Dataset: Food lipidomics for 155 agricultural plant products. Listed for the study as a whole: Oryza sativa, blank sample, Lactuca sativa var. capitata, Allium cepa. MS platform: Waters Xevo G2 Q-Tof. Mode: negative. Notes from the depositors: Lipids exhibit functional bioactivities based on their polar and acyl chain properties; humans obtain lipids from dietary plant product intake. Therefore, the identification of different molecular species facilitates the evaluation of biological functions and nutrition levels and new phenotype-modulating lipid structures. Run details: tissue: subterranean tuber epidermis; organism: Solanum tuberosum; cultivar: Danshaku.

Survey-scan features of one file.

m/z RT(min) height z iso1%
146.965 13.07 6.1e2 - -
671.465 13.09 7.3e2 - -
176.844 13.11 1.4e3 - -
174.956 13.15 5.9e2 - -
176.844 13.19 1.1e3 - -
176.846 13.28 7.0e2 - -
187.862 13.30 6.1e2 - -
176.842 13.41 7.6e2 - -
322.714 13.41 7.4e2 - -
176.845 13.46 9.2e2 - -
180.839 13.50 1.0e3 - -
132.867 13.56 6.2e2 - -
176.847 13.59 7.3e2 - -
178.843 13.62 1.2e3 - -
180.839 13.67 6.1e2 - -
176.845 13.69 9.0e2 - -
182.918 13.70 6.1e2 - -
219.843 13.70 5.8e2 - -
180.840 13.71 6.2e2 - -
134.865 13.79 9.5e2 - -
132.867 13.82 6.2e2 - -
134.864 13.83 5.6e2 - -
180.840 13.86 5.8e2 - -
187.859 13.86 8.1e2 - -
187.859 13.90 6.6e2 - -
134.865 13.94 5.8e2 - -
166.899 13.99 6.9e2 - -
187.858 14.06 6.7e2 - -
109.040 14.11 5.7e2 - -
180.839 14.13 7.1e2 - -
189.861 14.13 5.7e2 - -
180.841 14.18 6.4e2 - -
109.041 14.29 6.1e2 - -
160.841 14.30 6.4e2 - -
178.841 14.35 1.7e3 - -
180.839 14.35 6.4e2 - -
320.718 14.38 5.9e2 - -
219.845 14.44 6.7e2 - -
109.039 14.45 6.4e2 - -
176.843 14.47 9.9e2 - -
